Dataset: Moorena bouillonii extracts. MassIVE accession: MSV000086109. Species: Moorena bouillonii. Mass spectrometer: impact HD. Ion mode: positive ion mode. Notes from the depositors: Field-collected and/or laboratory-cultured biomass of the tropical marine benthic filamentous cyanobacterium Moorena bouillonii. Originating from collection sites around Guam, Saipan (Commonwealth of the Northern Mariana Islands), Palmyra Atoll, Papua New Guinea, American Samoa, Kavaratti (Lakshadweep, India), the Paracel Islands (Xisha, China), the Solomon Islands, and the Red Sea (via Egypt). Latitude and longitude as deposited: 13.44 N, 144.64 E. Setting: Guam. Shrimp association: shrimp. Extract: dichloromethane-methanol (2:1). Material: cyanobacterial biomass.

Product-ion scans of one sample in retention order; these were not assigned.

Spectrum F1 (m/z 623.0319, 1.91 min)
623.032 999
540.004 941
477.986 364
558.016 305
393.964 230
475.990 216
455.982 202
413.971 143
415.967 135
331.944 119
541.006 103
351.951 89
457.978 63
289.931 57
269.923 48
353.947 46
291.927 43
395.960 43
478.986 41
287.935 41
290.914 41
373.956 40

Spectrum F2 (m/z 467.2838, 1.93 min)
467.282 999
147.057 152
343.190 148
228.179 96
113.032 82
105.041 80
331.188 79
355.286 59
402.258 54
344.197 51
210.165 44

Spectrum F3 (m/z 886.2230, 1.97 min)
886.222 999
790.224 947
850.245 548
792.222 404
791.228 395
852.244 279
826.203 238
851.248 207
828.198 178
793.223 157
853.245 95
827.203 86
829.202 68
424.091 62
595.092 46
794.226 46
746.228 41
196.023 34
718.171 29

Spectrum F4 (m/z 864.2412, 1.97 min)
196.024 999
214.035 803
126.065 641
171.985 636
804.219 550
367.033 524
591.077 476
186.093 431
864.239 405
593.075 387
768.242 366
580.180 340
806.219 334
207.016 254
805.223 232
385.044 204
732.161 197
555.101 196
770.240 183
519.019 182
209.013 181
807.219 180

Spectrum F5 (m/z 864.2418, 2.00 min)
214.036 999
196.024 867
126.065 729
591.076 548
171.986 512
367.034 496
804.219 442
593.075 438
580.178 429
768.241 417
806.213 391
864.239 379
186.093 362
207.016 251
770.240 228
807.219 211
805.220 205
696.183 202
732.156 201
769.247 200
519.019 194
592.083 192

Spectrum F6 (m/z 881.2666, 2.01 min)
790.225 999
850.247 559
826.202 319
791.230 205
851.248 141
864.242 113
866.238 85
214.036 81
804.222 75
806.214 61
591.078 58
768.238 57
126.065 55
593.079 51
186.092 51
424.090 51
171.985 50
595.092 49
196.024 44
865.242 43
367.034 41
827.200 41

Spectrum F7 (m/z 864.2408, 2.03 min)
214.036 999
196.024 852
126.065 560
171.985 558
367.033 489
591.078 486
768.243 482
804.219 443
593.075 379
806.215 372
186.092 369
864.240 363
580.177 326
207.017 225
696.185 217
385.044 202
592.080 191
732.158 191
519.016 190
805.221 186
521.016 185
770.238 185

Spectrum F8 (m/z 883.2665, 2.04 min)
790.225 999
850.246 580
826.204 260
791.225 244
792.222 235
851.249 162
852.247 156
828.200 114
864.244 75
424.092 71
827.202 64
196.023 51
793.222 46
591.078 43
804.221 43
806.219 43
866.235 39
746.233 39
595.096 37
186.093 34
214.036 32
768.246 31

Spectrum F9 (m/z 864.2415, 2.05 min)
214.036 999
196.023 921
171.985 791
126.065 635
367.033 579
580.179 544
768.244 498
806.215 495
591.079 491
804.222 486
186.093 416
864.238 410
593.073 383
207.015 300
696.178 254
770.240 254
144.078 222
807.219 212
349.020 199
385.044 199
622.191 198
734.162 194

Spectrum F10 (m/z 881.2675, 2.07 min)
790.224 999
850.246 561
826.202 359
791.221 180
851.252 152
864.243 148
214.036 128
804.220 106
866.242 77
593.078 73
196.024 73
827.203 73
186.092 72
768.243 71
424.092 70
806.223 63
126.066 63
580.180 62
171.985 60
591.083 59
867.237 51
865.246 51

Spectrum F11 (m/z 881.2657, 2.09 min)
790.224 999
850.246 638
826.201 250
791.228 196
864.241 115
851.250 104
866.235 86
804.219 81
196.023 78
591.076 67
827.207 67
806.221 60
126.065 57
186.093 51
367.034 50
580.181 48
865.250 44
424.093 43
171.984 42
792.186 42
519.017 41
867.242 40

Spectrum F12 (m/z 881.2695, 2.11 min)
790.225 999
850.247 598
826.202 248
791.229 162
851.251 122
126.064 108
864.240 91
827.201 87
804.217 66
591.082 64
865.245 62
866.233 61
367.037 61
214.035 56
424.088 52
768.236 50
806.223 50
593.075 49
186.092 47
846.228 45
196.025 44
595.093 42

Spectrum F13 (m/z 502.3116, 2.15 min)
502.311 999
442.288 129
343.147 62
443.292 35
345.184 22
327.173 18
434.217 18
436.211 16
444.289 16
293.190 15
414.262 15
410.257 14

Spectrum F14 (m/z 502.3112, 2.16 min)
502.311 999
442.287 141
343.147 36
443.291 35
345.185 19
410.256 15
178.103 13
344.149 12
472.304 11
148.049 10
412.285 10
325.135 10
377.184 9

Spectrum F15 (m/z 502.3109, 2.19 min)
502.311 999
442.289 105
443.290 34
410.261 15
292.176 10
178.103 8
343.147 8
411.256 7
306.190 7
412.278 6
325.142 6
444.298 6

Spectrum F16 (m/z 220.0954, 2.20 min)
143.049 999
128.036 811
220.095 572
115.026 496
92.019 390
136.828 222
142.040 167
218.078 145
204.062 144
93.025 108
205.071 98
144.052 67
203.069 55
195.868 47
116.030 40

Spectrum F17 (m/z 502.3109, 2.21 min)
502.311 999
442.288 113
443.291 32
410.262 19
306.192 15
428.269 8
232.149 7
384.282 6
292.176 6
411.263 6
444.294 5
412.273 5

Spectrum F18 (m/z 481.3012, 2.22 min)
481.300 999
178.102 347
238.129 189
345.204 170
448.300 95
161.074 93
416.273 89
346.208 45
133.077 45
343.190 43
356.247 43
179.104 39
239.131 35
449.305 30
179.086 29
122.034 29
417.279 26
162.077 21
160.090 20
135.055 17
150.106 16
343.145 15

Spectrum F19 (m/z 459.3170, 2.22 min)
168.080 999
185.108 680
136.051 572
323.222 463
153.079 123
321.206 120
169.083 107
324.226 98
186.112 81
137.055 48
291.195 34

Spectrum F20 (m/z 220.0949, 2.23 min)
143.049 999
128.036 562
220.094 520
136.826 398
115.027 308
92.018 239
142.039 182
177.859 145
205.067 136
204.066 115
218.083 106
144.051 99
202.059 70
129.038 63
203.064 61
206.071 47
195.871 46

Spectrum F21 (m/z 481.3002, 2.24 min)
481.299 999
345.205 172
178.102 157
238.128 99
343.190 65
161.074 59
346.209 40
448.300 38
416.274 29
122.034 22
179.087 18
133.075 18
179.105 17
479.284 14
356.248 13
344.193 12
160.090 12
327.174 11
449.302 11
417.278 10
239.130 9
150.104 8

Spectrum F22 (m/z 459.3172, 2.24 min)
168.080 999
185.108 672
136.051 528
323.222 456
321.207 158
153.079 150
169.083 124
324.225 93
186.112 72
137.054 52

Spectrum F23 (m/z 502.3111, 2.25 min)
502.311 999
442.287 127
443.291 33
410.259 21
306.192 9
411.261 8
292.177 7
428.270 6
343.145 5

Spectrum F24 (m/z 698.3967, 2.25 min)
164.085 999
290.126 979
417.232 264
291.129 200
99.015 189
262.130 125
165.089 109
418.234 53

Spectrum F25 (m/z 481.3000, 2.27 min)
481.300 999
345.205 144
343.190 88
178.102 58
238.128 35
346.209 31
479.284 22
161.074 19
344.195 18
448.300 16
179.105 10
416.272 10
179.087 8
122.034 8
327.169 6
133.076 5
162.077 5

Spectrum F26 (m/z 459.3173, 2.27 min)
168.080 999
185.109 607
136.051 525
323.223 362
321.206 220
153.079 140
169.083 118
324.225 76
186.112 65
137.054 56
322.209 44

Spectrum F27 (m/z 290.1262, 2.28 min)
164.085 999
99.015 584
165.088 118
149.061 111
135.056 49

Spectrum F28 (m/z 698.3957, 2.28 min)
164.085 999
290.126 948
417.232 210
99.015 190
291.130 183
262.129 118
165.088 117
418.235 48
224.148 36

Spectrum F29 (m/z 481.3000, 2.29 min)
481.299 999
345.205 111
343.190 109
178.102 54
346.208 30
479.282 29
238.127 26
344.193 24
448.300 15
161.073 13
416.272 11
133.076 8
179.105 6
122.034 6
356.250 6
327.169 6
449.304 5

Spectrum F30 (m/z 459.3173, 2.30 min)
168.081 999
185.109 581
136.051 524
323.222 268
321.206 239
153.079 143
169.084 102
186.112 66
324.225 61
322.210 50
137.054 44

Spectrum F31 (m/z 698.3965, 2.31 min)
164.085 999
290.126 969
417.232 212
99.015 186
291.129 174
262.130 119
165.088 114
418.235 56
224.148 32

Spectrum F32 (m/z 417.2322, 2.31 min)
164.085 999
99.015 224
165.089 111
290.126 99
121.038 39
262.129 35

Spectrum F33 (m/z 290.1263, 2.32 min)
164.085 999
99.015 615
165.088 102
149.060 76
100.018 33

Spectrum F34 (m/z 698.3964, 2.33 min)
164.085 999
290.126 957
417.232 202
99.015 187
291.130 175
165.089 118
262.130 111
418.235 53
224.148 34

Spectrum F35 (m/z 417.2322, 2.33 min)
164.085 999
99.015 215
165.088 112
290.126 105
262.129 35
121.038 33

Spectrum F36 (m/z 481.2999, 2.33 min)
481.300 999
345.204 117
343.190 110
178.102 84
238.128 45
479.283 37
161.074 30
346.207 27
416.273 22
344.194 18
448.300 17
179.103 9
133.076 9
417.280 9
122.033 8
239.130 8
179.087 8
327.168 8
356.251 8
449.308 7
135.055 5

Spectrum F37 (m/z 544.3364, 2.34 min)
164.085 999
290.126 492
99.015 207
224.148 146
165.089 119
291.129 93
262.129 74
156.079 58
417.234 47
128.081 42

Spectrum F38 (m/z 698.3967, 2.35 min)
164.085 999
290.126 937
417.232 195
99.015 187
291.130 171
262.130 114
165.088 112
418.236 54
224.148 35

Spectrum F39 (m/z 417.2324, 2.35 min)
164.085 999
99.015 212
165.089 119
290.126 119

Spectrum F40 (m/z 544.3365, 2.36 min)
164.085 999
290.126 522
99.015 225
224.148 149
165.089 116
291.130 84
262.129 72
156.079 64
417.232 50
128.081 48

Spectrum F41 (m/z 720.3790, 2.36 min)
720.379 999
431.239 48
312.110 40
432.241 12
282.076 12
310.074 9
368.667 8
622.341 8
313.113 8
437.177 7
556.254 6

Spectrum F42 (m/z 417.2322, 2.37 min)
164.085 999
99.015 232
165.088 122
290.126 94
121.038 32

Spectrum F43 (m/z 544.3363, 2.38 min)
164.085 999
290.126 495
99.015 238
224.148 160
165.089 131
291.129 92
262.129 69
156.079 67
417.233 51
128.081 35

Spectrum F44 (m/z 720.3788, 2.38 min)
720.379 999
431.239 48
312.109 47
432.244 12
282.077 9
368.666 9
622.343 8
313.113 8
310.074 7
556.253 6
437.177 6

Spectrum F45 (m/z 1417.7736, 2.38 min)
720.379 999
721.382 417
722.382 133
723.384 32

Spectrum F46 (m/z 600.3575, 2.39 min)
156.079 999
128.081 922
283.189 269
446.296 179
164.086 169
157.082 87
129.085 71
284.192 48
447.298 43
182.171 35
368.665 35
100.082 35
319.193 31

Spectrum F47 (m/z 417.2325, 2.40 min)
164.085 999
99.015 255
165.089 116
290.126 98

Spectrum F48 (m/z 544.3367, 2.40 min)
164.085 999
290.126 490
99.015 223
224.148 138
165.089 105
291.129 90
156.080 72
262.130 71
128.081 48
417.232 47

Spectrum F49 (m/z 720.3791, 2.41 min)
720.379 999
431.240 53
312.110 49
432.242 11
282.076 11
622.342 9
313.114 9
556.256 6
310.072 6
437.179 6
368.667 5

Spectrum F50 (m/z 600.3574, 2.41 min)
128.081 999
156.079 869
283.190 199
164.086 166
446.297 153
129.085 83
157.082 75
224.147 42
368.665 37
447.300 35
255.193 34
182.169 33
319.191 33

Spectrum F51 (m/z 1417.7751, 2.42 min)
720.379 999
721.382 413
722.381 130
723.384 34

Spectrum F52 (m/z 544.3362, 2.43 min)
164.085 999
290.126 457
99.014 266
224.148 138
165.089 113
291.130 87
262.130 76
156.080 57
128.081 49
417.232 39

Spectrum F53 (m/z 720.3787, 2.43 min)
720.378 999
431.240 53
312.109 47
432.242 10
622.340 10
313.112 7
282.076 7
556.256 6
368.664 6

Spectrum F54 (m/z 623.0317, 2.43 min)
623.031 999
540.004 886
477.985 332
558.015 275
475.988 200
393.964 194
455.983 167
413.971 123
415.967 121
541.007 111
331.944 94
351.950 70
289.931 60
457.980 54
478.982 40
395.959 37
290.916 37

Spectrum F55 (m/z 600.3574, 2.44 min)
128.081 999
156.079 987
164.086 247
283.189 229
446.295 214
157.082 112
447.299 73
129.085 71
319.192 60
255.193 44
182.172 42
284.191 36
100.085 35

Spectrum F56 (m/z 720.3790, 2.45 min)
720.379 999
312.110 55
431.240 52
432.244 16
622.341 11
313.113 9
291.156 7
556.258 6

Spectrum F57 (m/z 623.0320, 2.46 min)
623.031 999
540.004 805
477.985 318
558.015 288
393.964 187
475.990 181
455.982 171
413.971 109
415.966 103
541.006 99
331.944 93
351.952 73
289.931 63
457.979 49
395.960 37
373.958 37

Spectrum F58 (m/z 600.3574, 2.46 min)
128.081 999
156.079 877
283.189 213
164.084 195
446.298 137
129.085 97
157.081 73
447.299 62
284.194 55
224.148 48
100.083 42
182.170 37

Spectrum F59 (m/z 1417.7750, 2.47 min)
720.379 999
721.382 402
722.382 134

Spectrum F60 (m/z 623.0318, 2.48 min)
623.032 999
540.004 964
477.985 383
558.014 316
393.964 243
475.990 214
455.983 196
413.971 162
415.967 140
331.944 135
541.007 115
351.951 84
289.930 67
457.979 59
353.947 48
373.957 45
290.915 44
125.966 43
291.927 43
287.935 42
395.960 42
329.947 41

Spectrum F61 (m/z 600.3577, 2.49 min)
156.079 999
128.082 949
283.190 235
164.085 211
446.296 197
157.082 91
129.085 76
447.297 47
284.194 45
100.083 43
182.173 42
255.192 41
368.666 39
319.193 36
224.149 34

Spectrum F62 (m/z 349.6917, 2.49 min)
128.081 999
99.015 548
164.085 464
156.079 442
129.084 89
100.083 54
283.188 51
165.088 45
157.083 36
155.040 30

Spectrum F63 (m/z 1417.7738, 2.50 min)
720.379 999
721.383 381
722.383 121
